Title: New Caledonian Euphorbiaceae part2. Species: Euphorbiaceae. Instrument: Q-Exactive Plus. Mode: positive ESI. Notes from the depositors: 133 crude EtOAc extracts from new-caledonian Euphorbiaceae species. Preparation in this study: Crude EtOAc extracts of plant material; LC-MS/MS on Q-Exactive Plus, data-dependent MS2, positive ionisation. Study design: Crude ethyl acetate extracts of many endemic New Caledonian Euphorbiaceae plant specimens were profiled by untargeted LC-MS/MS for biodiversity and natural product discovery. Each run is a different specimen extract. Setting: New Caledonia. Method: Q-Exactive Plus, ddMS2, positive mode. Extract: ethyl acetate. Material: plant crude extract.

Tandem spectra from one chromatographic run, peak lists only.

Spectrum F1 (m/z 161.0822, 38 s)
masses = [54.035, 64.946, 68.050, 69.045, 79.029, 93.045, 95.061, 96.045, 105.070, 119.061, 120.056, 121.064, 134.071, 161.082]
heights = [7, 34, 34, 10, 8, 64, 9, 23, 10, 11, 90, 27, 13, 100]

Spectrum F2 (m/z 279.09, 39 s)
masses = [57.071, 65.052, 71.086, 87.023, 149.023, 150.026, 192.055, 219.057, 279.094]
heights = [3, 19, 4, 3, 100, 5, 3, 5, 25]

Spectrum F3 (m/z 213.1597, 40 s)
masses = [88.076, 163.019, 182.905, 213.159]
heights = [100, 6, 7, 9]

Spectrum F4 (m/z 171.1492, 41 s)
masses = [72.045, 83.086, 89.071, 171.149]
heights = [87, 26, 97, 100]

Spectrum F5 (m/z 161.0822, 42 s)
masses = [68.050, 69.045, 79.030, 92.050, 93.045, 95.061, 96.045, 107.061, 111.056, 119.061, 120.056, 121.064, 134.071, 161.083]
heights = [34, 7, 18, 9, 80, 25, 25, 6, 7, 21, 82, 22, 23, 100]

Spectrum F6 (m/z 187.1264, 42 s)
masses = [57.071, 83.086, 88.022, 187.127]
heights = [6, 17, 100, 8]

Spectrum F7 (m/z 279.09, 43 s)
masses = [50.695, 53.701, 56.812, 64.233, 64.237, 64.288, 75.212, 87.520, 149.023, 279.094]
heights = [4, 4, 3, 23, 25, 3, 4, 4, 100, 23]

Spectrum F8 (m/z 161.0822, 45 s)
masses = [68.050, 79.030, 93.045, 94.040, 95.061, 96.045, 105.045, 108.056, 111.055, 119.061, 120.056, 121.063, 134.071, 161.082]
heights = [41, 8, 54, 7, 18, 25, 6, 6, 8, 21, 71, 33, 22, 100]

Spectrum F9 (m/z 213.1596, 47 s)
masses = [58.783, 63.487, 64.157, 67.335, 72.869, 88.076, 96.368, 213.159]
heights = [5, 6, 70, 4, 5, 100, 7, 11]

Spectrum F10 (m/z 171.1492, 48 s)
masses = [69.031, 72.045, 83.086, 89.071, 171.149]
heights = [4, 74, 21, 100, 88]

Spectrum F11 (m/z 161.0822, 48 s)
masses = [54.035, 67.030, 68.050, 79.030, 92.050, 93.045, 95.061, 96.045, 111.055, 119.061, 120.056, 121.064, 134.071, 161.082]
heights = [13, 6, 39, 15, 5, 67, 18, 22, 5, 16, 83, 28, 18, 100]

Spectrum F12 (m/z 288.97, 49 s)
masses = [59.020, 133.102, 142.077, 144.166, 178.094, 178.109, 204.919, 215.063]
heights = [66, 100, 71, 75, 82, 70, 77, 71]

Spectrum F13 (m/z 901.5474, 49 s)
masses = [499.212, 517.223, 518.227, 527.207, 529.223, 530.227, 535.234, 545.218, 546.221, 555.202, 563.226, 573.212, 574.216, 605.239]
heights = [25, 24, 7, 5, 24, 5, 5, 100, 21, 8, 5, 27, 6, 11]

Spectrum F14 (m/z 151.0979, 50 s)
masses = [61.011, 69.934, 70.942, 72.938, 90.948, 102.930, 105.917, 108.017, 109.015, 120.940, 128.971, 135.927, 138.951, 146.981]
heights = [100, 19, 10, 20, 7, 10, 7, 9, 28, 41, 27, 23, 13, 30]

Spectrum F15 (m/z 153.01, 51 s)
masses = [61.011, 71.930, 72.938, 79.022, 101.014, 109.011, 110.019, 114.003, 118.016, 123.008, 130.966, 139.000, 141.016, 148.977]
heights = [8, 5, 5, 35, 50, 73, 7, 12, 13, 100, 9, 5, 14, 7]

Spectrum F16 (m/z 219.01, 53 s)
masses = [61.011, 134.956, 150.951, 152.967, 157.011, 158.014, 158.954, 159.006, 168.962, 174.951, 178.946, 192.962, 200.999, 219.010]
heights = [29, 39, 24, 15, 60, 13, 7, 100, 6, 8, 8, 54, 6, 11]

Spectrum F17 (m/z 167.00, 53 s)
masses = [61.011, 62.019, 62.991, 78.014, 79.022, 114.986, 115.984, 123.991, 124.990, 134.920, 134.956, 150.951, 152.930, 157.011]
heights = [42, 26, 37, 64, 100, 35, 29, 19, 22, 100, 27, 45, 23, 74]

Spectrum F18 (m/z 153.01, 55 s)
masses = [61.011, 63.007, 63.998, 79.022, 101.014, 109.011, 110.019, 114.003, 118.016, 122.942, 123.008, 139.000, 141.016, 150.951]
heights = [11, 5, 5, 44, 46, 73, 4, 14, 10, 5, 100, 6, 16, 4]

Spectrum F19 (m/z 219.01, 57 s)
masses = [61.011, 134.956, 140.996, 150.951, 152.967, 157.011, 158.014, 158.954, 159.007, 174.951, 178.946, 192.962, 200.999, 219.010]
heights = [23, 22, 5, 15, 8, 63, 13, 6, 100, 6, 5, 35, 7, 10]

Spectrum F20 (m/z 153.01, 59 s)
masses = [61.011, 63.007, 79.022, 101.014, 109.011, 110.019, 114.003, 118.016, 122.942, 123.008, 132.014, 139.000, 141.016, 150.951]
heights = [11, 5, 42, 42, 68, 5, 16, 11, 6, 100, 4, 6, 15, 5]

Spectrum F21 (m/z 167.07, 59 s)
masses = [61.011, 62.991, 78.014, 79.022, 114.986, 115.984, 116.909, 134.920, 134.956, 139.000, 150.951, 152.930, 157.011, 167.070]
heights = [40, 31, 56, 73, 26, 18, 18, 100, 26, 18, 28, 23, 98, 81]

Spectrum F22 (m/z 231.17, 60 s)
masses = [55.055, 61.011, 83.050, 84.972, 85.980, 101.060, 114.092, 115.095, 131.118, 148.970, 150.951, 170.955, 213.160, 214.144]
heights = [3, 5, 2, 3, 100, 4, 77, 4, 15, 6, 2, 2, 10, 4]

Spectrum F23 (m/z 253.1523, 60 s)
masses = [61.011, 62.019, 67.935, 79.022, 118.943, 148.972, 174.951, 179.954, 183.965, 192.962, 193.963, 218.803, 235.144, 253.152]
heights = [10, 3, 1, 3, 1, 1, 1, 1, 1, 16, 1, 1, 1, 100]

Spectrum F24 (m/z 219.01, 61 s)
masses = [61.011, 63.007, 134.956, 139.000, 140.996, 150.951, 152.967, 157.011, 158.014, 158.954, 159.006, 192.962, 201.000, 219.010]
heights = [21, 4, 14, 5, 4, 11, 7, 63, 12, 6, 100, 28, 7, 11]

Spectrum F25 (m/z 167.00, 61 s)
masses = [61.011, 62.991, 78.014, 79.022, 90.948, 114.986, 116.909, 134.920, 134.956, 139.000, 141.016, 150.951, 152.930, 157.011]
heights = [39, 29, 50, 72, 16, 25, 17, 86, 22, 20, 17, 29, 23, 100]

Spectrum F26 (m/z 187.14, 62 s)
masses = [55.935, 61.011, 79.022, 86.097, 88.022, 105.935, 114.092, 115.095, 128.107, 131.118, 134.956, 142.950, 145.133, 150.951]
heights = [4, 5, 12, 5, 5, 3, 100, 4, 7, 2, 2, 19, 9, 4]

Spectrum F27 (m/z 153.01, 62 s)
masses = [61.011, 63.007, 79.022, 101.014, 109.011, 110.019, 114.003, 118.016, 122.942, 123.008, 137.928, 139.000, 141.016, 150.951]
heights = [12, 5, 44, 45, 77, 5, 16, 10, 6, 100, 4, 7, 15, 5]

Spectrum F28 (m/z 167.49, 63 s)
masses = [61.011, 62.991, 78.014, 79.022, 90.948, 114.986, 116.909, 134.920, 134.956, 139.000, 141.016, 150.951, 152.930, 157.011]
heights = [33, 24, 41, 57, 15, 13, 18, 100, 19, 15, 12, 22, 25, 82]

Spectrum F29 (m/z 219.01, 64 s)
masses = [61.011, 100.076, 134.956, 140.996, 150.951, 152.967, 157.011, 158.014, 158.954, 159.006, 174.951, 192.962, 200.999, 219.010]
heights = [22, 4, 14, 4, 7, 5, 64, 14, 5, 100, 4, 33, 7, 11]

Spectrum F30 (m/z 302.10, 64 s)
masses = [61.011, 62.019, 71.930, 72.938, 90.948, 133.949, 134.920, 151.039, 151.959, 161.943, 178.946, 179.070, 179.954, 223.944]
heights = [7, 100, 13, 6, 6, 5, 9, 59, 6, 17, 5, 47, 9, 19]

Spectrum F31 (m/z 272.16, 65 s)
masses = [61.011, 110.071, 114.092, 128.082, 131.118, 131.953, 142.086, 149.963, 170.092, 188.103, 193.954, 194.990, 212.139, 272.160]
heights = [5, 6, 88, 32, 9, 5, 7, 6, 100, 48, 7, 6, 6, 37]

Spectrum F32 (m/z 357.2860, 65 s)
masses = [61.011, 96.081, 113.107, 114.092, 131.118, 209.165, 226.192, 227.175, 228.179, 244.202, 322.248, 339.276, 340.259, 357.286]
heights = [7, 14, 5, 99, 28, 22, 8, 100, 7, 54, 11, 16, 33, 45]

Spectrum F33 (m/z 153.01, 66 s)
masses = [61.011, 63.007, 79.022, 101.014, 109.011, 110.019, 111.044, 114.003, 118.016, 122.942, 123.008, 139.000, 141.016, 150.951]
heights = [10, 4, 40, 42, 68, 6, 5, 14, 10, 5, 100, 5, 17, 5]

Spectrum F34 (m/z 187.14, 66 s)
masses = [55.935, 61.011, 79.022, 83.086, 85.065, 88.022, 105.935, 114.092, 115.095, 128.951, 129.055, 131.118, 142.950, 150.952]
heights = [7, 6, 15, 3, 5, 7, 5, 100, 3, 3, 3, 3, 26, 5]

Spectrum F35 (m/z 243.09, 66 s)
masses = [84.056, 84.960, 85.065, 113.060, 114.092, 123.044, 137.060, 140.047, 155.070, 165.054, 181.049, 183.969, 193.050, 207.065]
heights = [27, 40, 33, 26, 100, 15, 15, 63, 44, 16, 67, 13, 16, 17]

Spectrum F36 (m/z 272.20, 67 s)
masses = [110.071, 111.079, 114.092, 115.094, 128.082, 131.118, 142.086, 146.081, 170.092, 171.096, 188.103, 189.106, 212.139, 227.175]
heights = [6, 2, 67, 2, 33, 6, 5, 3, 100, 5, 48, 2, 7, 3]

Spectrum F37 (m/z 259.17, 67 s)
masses = [96.081, 111.044, 114.092, 115.095, 134.956, 136.952, 150.951, 152.949, 152.967, 154.964, 178.946, 180.941, 206.117, 224.128]
heights = [9, 5, 100, 4, 12, 11, 10, 10, 3, 4, 5, 5, 5, 6]

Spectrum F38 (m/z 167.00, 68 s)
masses = [61.011, 62.991, 78.014, 79.022, 114.986, 116.909, 121.029, 134.920, 134.956, 139.000, 141.016, 150.951, 152.930, 157.011]
heights = [32, 16, 30, 52, 15, 13, 27, 73, 14, 20, 17, 18, 17, 100]

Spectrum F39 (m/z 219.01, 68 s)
masses = [61.011, 79.022, 134.956, 139.000, 140.996, 150.951, 152.967, 157.011, 158.014, 158.954, 159.006, 192.962, 200.999, 219.010]
heights = [20, 6, 16, 5, 5, 12, 5, 61, 14, 5, 100, 28, 7, 11]

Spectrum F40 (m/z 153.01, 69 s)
masses = [61.011, 63.007, 79.022, 101.014, 109.011, 110.019, 114.003, 118.016, 122.942, 123.008, 124.006, 139.000, 141.016, 150.951]
heights = [11, 5, 42, 45, 72, 4, 16, 10, 6, 100, 4, 6, 16, 5]

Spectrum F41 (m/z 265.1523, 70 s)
masses = [61.011, 62.019, 79.022, 142.950, 143.953, 159.021, 160.951, 177.054, 186.940, 191.070, 204.949, 204.965, 205.927, 265.152]
heights = [6, 2, 6, 58, 1, 1, 2, 1, 12, 1, 7, 4, 3, 100]

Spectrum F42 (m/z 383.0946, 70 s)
masses = [127.845, 151.039, 185.042, 197.962, 221.042, 234.990, 248.948, 263.971]
heights = [4, 100, 48, 4, 16, 7, 5, 22]

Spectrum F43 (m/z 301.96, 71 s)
masses = [61.011, 62.019, 71.930, 72.938, 85.029, 90.948, 95.049, 134.920, 140.071, 151.959, 161.943, 179.954, 182.081, 223.944]
heights = [6, 100, 11, 6, 6, 5, 7, 8, 15, 8, 15, 9, 10, 21]

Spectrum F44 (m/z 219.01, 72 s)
masses = [61.011, 63.007, 79.022, 134.956, 140.995, 150.951, 152.966, 157.011, 158.014, 158.953, 159.006, 192.962, 200.999, 219.010]
heights = [21, 6, 11, 18, 4, 10, 6, 70, 14, 6, 100, 27, 6, 14]

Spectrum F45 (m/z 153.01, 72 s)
masses = [61.011, 79.022, 101.014, 109.011, 110.019, 114.003, 118.016, 122.942, 123.008, 124.006, 139.000, 139.039, 141.016, 150.951]
heights = [12, 41, 42, 71, 5, 15, 10, 5, 100, 5, 5, 6, 16, 5]

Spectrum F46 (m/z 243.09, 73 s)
masses = [84.960, 85.065, 113.060, 114.092, 115.095, 123.044, 131.118, 137.060, 140.047, 155.070, 165.055, 181.049, 193.050, 207.065]
heights = [4, 35, 25, 100, 4, 3, 13, 4, 12, 10, 3, 12, 3, 3]

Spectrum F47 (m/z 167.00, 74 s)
masses = [61.011, 62.991, 78.014, 79.022, 114.986, 116.909, 121.029, 123.044, 134.920, 139.000, 141.016, 150.951, 152.930, 157.011]
heights = [32, 15, 28, 51, 13, 13, 12, 12, 76, 21, 15, 16, 19, 100]

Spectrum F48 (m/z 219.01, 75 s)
masses = [61.011, 63.007, 134.956, 139.001, 140.995, 150.951, 152.967, 157.011, 158.014, 158.953, 159.006, 192.962, 200.999, 219.010]
heights = [19, 6, 17, 5, 5, 14, 7, 61, 12, 7, 100, 26, 8, 11]

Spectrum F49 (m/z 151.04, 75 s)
masses = [61.011, 72.938, 90.948, 100.010, 102.930, 105.917, 109.015, 117.917, 120.941, 123.080, 135.928, 138.951, 141.055, 151.039]
heights = [100, 19, 8, 4, 9, 7, 11, 4, 40, 4, 22, 13, 5, 86]

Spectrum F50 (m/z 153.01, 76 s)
masses = [61.011, 79.022, 101.014, 109.011, 110.019, 114.003, 118.016, 122.942, 123.008, 124.006, 125.060, 132.014, 139.039, 141.016]
heights = [11, 38, 41, 66, 5, 14, 9, 5, 100, 5, 6, 5, 7, 15]

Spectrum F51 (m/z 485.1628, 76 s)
masses = [59.003, 101.068, 102.091, 114.091, 153.018, 195.129, 304.088, 331.103, 339.106, 340.364, 353.084, 485.164]
heights = [4, 3, 8, 5, 5, 4, 4, 5, 16, 4, 4, 100]

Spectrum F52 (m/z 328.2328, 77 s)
masses = [61.011, 65.071, 84.056, 89.060, 131.976, 133.086, 167.070, 216.948, 223.005, 224.984, 239.000, 251.023, 268.886, 317.099]
heights = [10, 4, 19, 100, 4, 30, 16, 4, 28, 9, 8, 5, 4, 4]

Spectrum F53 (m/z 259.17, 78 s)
masses = [100.076, 114.092, 128.071, 134.956, 136.952, 139.075, 142.995, 150.951, 152.950, 157.011, 178.946, 181.047, 199.058, 214.143]
heights = [9, 100, 8, 12, 11, 7, 15, 10, 10, 18, 6, 7, 57, 11]

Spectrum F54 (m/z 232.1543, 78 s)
masses = [55.055, 69.070, 83.050, 96.081, 100.076, 101.060, 114.092, 115.075, 115.095, 132.102, 214.144, 215.146]
heights = [6, 4, 2, 4, 2, 4, 100, 3, 4, 18, 25, 3]

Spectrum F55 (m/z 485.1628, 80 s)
masses = [93.128, 102.092, 153.018, 176.044, 191.954, 241.941, 331.100, 339.105, 440.530, 485.163]
heights = [2, 2, 5, 3, 4, 2, 9, 13, 2, 100]

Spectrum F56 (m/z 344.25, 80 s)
masses = [96.081, 114.092, 131.118, 178.946, 181.050, 182.053, 196.957, 227.175, 228.159, 235.977, 244.202, 253.987, 326.244, 327.226]
heights = [5, 100, 19, 10, 11, 13, 7, 34, 13, 4, 13, 8, 13, 11]

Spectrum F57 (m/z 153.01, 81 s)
masses = [61.011, 79.022, 101.014, 109.011, 110.036, 114.003, 118.016, 123.008, 125.060, 132.013, 139.000, 139.039, 140.034, 141.016]
heights = [11, 41, 43, 72, 9, 13, 12, 100, 27, 5, 6, 7, 13, 16]

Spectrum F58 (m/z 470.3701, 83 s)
masses = [96.081, 114.092, 131.118, 209.165, 226.191, 227.175, 228.159, 244.202, 322.248, 340.259, 357.285, 452.359, 453.344, 470.370]
heights = [23, 100, 19, 42, 19, 90, 15, 41, 33, 41, 43, 20, 26, 39]

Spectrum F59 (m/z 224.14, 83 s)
masses = [55.935, 61.011, 62.019, 71.930, 72.938, 84.056, 90.948, 118.925, 134.956, 137.012, 146.996, 165.007, 178.946, 224.139]
heights = [10, 11, 100, 15, 8, 46, 10, 10, 7, 14, 8, 45, 6, 46]

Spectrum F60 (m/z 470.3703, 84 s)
masses = [96.081, 114.092, 131.118, 209.165, 226.191, 227.175, 228.179, 244.202, 322.249, 340.258, 357.286, 358.289, 453.346, 470.370]
heights = [26, 100, 20, 40, 18, 77, 18, 37, 26, 31, 34, 13, 20, 26]

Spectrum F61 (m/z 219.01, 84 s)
masses = [61.011, 63.007, 134.956, 139.000, 150.951, 152.967, 157.011, 158.014, 158.955, 159.007, 178.946, 192.962, 200.998, 219.010]
heights = [19, 5, 17, 5, 12, 7, 60, 13, 5, 100, 4, 24, 6, 11]

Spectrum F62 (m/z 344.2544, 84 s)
masses = [58.066, 65.038, 89.060, 96.081, 114.092, 115.095, 131.118, 133.086, 214.144, 227.175, 228.159, 244.201, 326.243, 327.226]
heights = [2, 4, 8, 6, 100, 3, 18, 4, 3, 33, 12, 12, 14, 10]

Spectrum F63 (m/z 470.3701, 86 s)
masses = [96.081, 114.092, 131.118, 209.164, 226.191, 227.175, 228.159, 244.202, 322.248, 340.258, 357.286, 452.359, 453.343, 470.370]
heights = [23, 100, 22, 50, 15, 89, 22, 46, 36, 41, 47, 22, 28, 43]

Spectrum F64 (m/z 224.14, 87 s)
masses = [55.935, 61.011, 62.019, 71.930, 72.938, 84.056, 90.948, 95.086, 118.925, 137.012, 146.996, 165.007, 178.134, 224.139]
heights = [9, 11, 100, 15, 10, 99, 10, 9, 11, 14, 10, 45, 10, 100]

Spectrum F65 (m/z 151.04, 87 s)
masses = [61.011, 67.055, 72.938, 90.948, 100.010, 102.930, 105.917, 109.015, 119.049, 120.941, 135.928, 138.951, 141.055, 151.039]
heights = [65, 5, 13, 7, 3, 6, 4, 9, 3, 28, 15, 9, 7, 100]

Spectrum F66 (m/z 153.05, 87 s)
masses = [61.011, 79.022, 101.014, 109.011, 110.019, 110.036, 111.044, 114.003, 118.016, 123.008, 124.006, 125.060, 139.039, 141.016]
heights = [10, 38, 42, 69, 5, 29, 8, 15, 11, 100, 5, 80, 19, 15]

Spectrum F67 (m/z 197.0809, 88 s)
masses = [55.019, 73.029, 74.032, 110.037, 125.060, 126.063, 149.060, 151.039, 151.074, 152.042, 153.044, 179.070, 180.074, 197.081]
heights = [2, 27, 2, 2, 14, 2, 3, 100, 4, 17, 1, 20, 5, 2]

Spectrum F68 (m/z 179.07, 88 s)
masses = [61.011, 72.938, 79.022, 89.940, 90.948, 134.956, 149.060, 150.951, 151.039, 152.042, 152.967, 157.011, 168.962, 179.071]
heights = [20, 7, 16, 7, 7, 100, 5, 67, 98, 4, 28, 13, 11, 11]

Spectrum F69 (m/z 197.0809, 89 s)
masses = [55.019, 61.011, 73.029, 110.036, 118.925, 125.060, 134.956, 149.060, 151.039, 151.074, 152.042, 179.070, 180.074, 197.080]
heights = [1, 2, 26, 1, 4, 14, 2, 3, 100, 4, 5, 23, 2, 3]

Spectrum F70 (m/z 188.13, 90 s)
masses = [61.011, 62.019, 79.022, 88.022, 114.092, 115.095, 137.012, 137.060, 144.947, 149.060, 150.951, 153.026, 162.032, 183.037]
heights = [10, 3, 40, 6, 100, 3, 8, 17, 13, 9, 3, 13, 4, 13]

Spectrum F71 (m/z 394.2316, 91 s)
masses = [65.016, 65.020, 151.039, 234.988, 258.859, 266.184, 267.186, 305.029, 317.028, 323.039, 335.037, 376.217, 377.203, 394.231]
heights = [2, 2, 1, 1, 1, 29, 1, 1, 3, 1, 2, 1, 1, 100]

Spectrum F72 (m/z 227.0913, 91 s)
masses = [55.018, 73.029, 114.091, 123.044, 139.009, 140.047, 150.951, 155.070, 166.008, 167.004, 181.049, 181.084, 182.053, 209.081]
heights = [5, 39, 11, 10, 6, 40, 5, 38, 6, 16, 100, 5, 6, 17]

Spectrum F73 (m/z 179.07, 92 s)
masses = [61.011, 72.938, 79.022, 89.940, 90.948, 119.049, 134.956, 150.951, 151.039, 152.967, 155.954, 157.011, 168.962, 179.071]
heights = [20, 7, 17, 7, 7, 5, 100, 66, 69, 28, 4, 15, 11, 11]

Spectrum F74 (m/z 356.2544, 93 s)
masses = [85.065, 96.081, 113.060, 113.107, 114.092, 115.095, 131.118, 190.123, 207.149, 208.133, 226.191, 227.175, 228.159, 244.201]
heights = [10, 7, 8, 3, 100, 3, 10, 5, 2, 17, 3, 12, 2, 5]

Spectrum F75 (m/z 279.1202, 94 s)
masses = [57.071, 61.011, 62.019, 72.938, 102.133, 114.091, 149.023, 150.951, 153.018, 204.075, 219.057, 268.886, 279.120]
heights = [3, 27, 10, 3, 3, 2, 67, 4, 4, 19, 4, 3, 100]

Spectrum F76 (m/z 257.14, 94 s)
masses = [61.011, 89.940, 90.948, 105.070, 133.065, 134.956, 137.060, 150.951, 152.967, 165.091, 168.961, 170.092, 178.946, 196.956]
heights = [4, 4, 4, 6, 16, 100, 28, 60, 29, 6, 8, 4, 46, 22]

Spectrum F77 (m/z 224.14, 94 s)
masses = [55.935, 61.011, 62.019, 71.930, 72.938, 84.056, 90.948, 95.086, 118.925, 137.012, 146.996, 165.007, 178.134, 224.139]
heights = [8, 10, 100, 14, 8, 93, 10, 9, 10, 14, 10, 47, 10, 97]

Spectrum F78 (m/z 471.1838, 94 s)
masses = [113.021, 114.091, 185.042, 201.037, 203.052, 228.159, 234.086, 235.092, 259.078, 277.105, 309.130, 440.165, 441.172, 471.184]
heights = [16, 12, 14, 8, 11, 12, 100, 15, 24, 11, 8, 7, 19, 100]

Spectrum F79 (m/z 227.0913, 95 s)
masses = [55.019, 73.029, 95.050, 114.092, 123.044, 140.047, 155.070, 156.074, 166.008, 167.003, 179.070, 181.049, 182.053, 209.081]
heights = [4, 40, 3, 6, 8, 40, 33, 2, 2, 6, 3, 100, 6, 15]

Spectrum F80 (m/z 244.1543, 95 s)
masses = [85.065, 86.069, 95.086, 113.060, 114.092, 115.095, 123.081, 132.102, 149.023, 157.011, 165.958, 166.995, 183.969, 185.006]
heights = [71, 2, 3, 43, 100, 4, 6, 17, 2, 5, 2, 14, 3, 11]

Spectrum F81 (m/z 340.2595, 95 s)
masses = [63.973, 69.070, 96.081, 113.108, 114.091, 177.055, 209.165, 210.167, 226.191, 227.175, 239.059, 322.249, 323.254, 340.259]
heights = [15, 7, 49, 18, 67, 7, 100, 7, 15, 42, 5, 66, 9, 47]

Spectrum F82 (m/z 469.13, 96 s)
masses = [114.091, 123.044, 175.037, 181.050, 185.043, 185.961, 199.976, 213.991, 215.972, 229.068, 317.084, 318.089, 337.089, 469.130]
heights = [4, 5, 10, 4, 4, 4, 4, 4, 4, 11, 100, 4, 12, 84]

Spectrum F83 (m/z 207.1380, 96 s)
masses = [67.055, 85.065, 95.086, 105.070, 107.086, 119.086, 121.101, 123.080, 147.117, 149.096, 161.132, 165.127, 189.127, 207.137]
heights = [15, 12, 100, 11, 17, 26, 17, 83, 19, 34, 23, 12, 19, 23]

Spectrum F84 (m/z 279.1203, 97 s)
masses = [57.070, 61.011, 62.019, 91.055, 130.919, 149.023, 153.017, 201.047, 204.075, 214.754, 219.058, 279.120]
heights = [3, 24, 4, 4, 3, 56, 3, 2, 22, 2, 4, 100]

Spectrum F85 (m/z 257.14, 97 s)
masses = [89.940, 105.070, 133.065, 134.956, 135.956, 137.060, 150.951, 152.967, 165.091, 168.961, 170.092, 178.946, 188.103, 196.956]
heights = [5, 8, 29, 100, 4, 49, 50, 22, 11, 6, 11, 43, 5, 19]

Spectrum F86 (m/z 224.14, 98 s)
masses = [55.935, 61.011, 62.019, 71.930, 84.056, 90.948, 95.086, 99.044, 118.925, 137.012, 146.996, 165.007, 178.134, 224.139]
heights = [9, 9, 89, 14, 100, 8, 15, 9, 10, 13, 9, 41, 10, 83]

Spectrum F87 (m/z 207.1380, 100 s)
masses = [67.055, 85.065, 95.086, 105.070, 107.086, 119.086, 121.102, 123.081, 147.117, 149.096, 161.132, 165.127, 189.127, 207.138]
heights = [12, 13, 100, 9, 18, 25, 16, 85, 16, 32, 24, 11, 21, 23]

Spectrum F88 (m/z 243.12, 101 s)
masses = [57.034, 79.055, 81.070, 84.960, 95.086, 105.070, 114.092, 123.081, 124.084, 133.065, 141.091, 151.075, 162.974, 169.085]
heights = [5, 12, 20, 8, 32, 16, 4, 100, 6, 3, 7, 21, 3, 4]

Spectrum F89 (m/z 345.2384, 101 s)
masses = [55.055, 69.070, 96.081, 101.060, 114.091, 115.075, 115.095, 132.102, 214.144, 227.175, 228.159, 229.162, 245.186, 327.228]
heights = [3, 3, 7, 3, 100, 4, 3, 15, 3, 8, 57, 5, 15, 22]

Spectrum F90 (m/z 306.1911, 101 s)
masses = [61.011, 83.086, 114.091, 150.950, 151.076, 168.925, 186.935, 193.176, 212.897, 228.928, 230.907, 245.931, 246.939, 263.941]
heights = [41, 8, 29, 5, 5, 7, 7, 5, 26, 97, 30, 24, 100, 20]

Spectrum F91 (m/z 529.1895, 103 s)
masses = [67.906, 111.133, 181.049, 181.086, 182.089, 358.663, 368.005, 383.129, 384.130, 389.872, 529.189]
heights = [2, 2, 2, 100, 5, 2, 2, 14, 3, 2, 59]
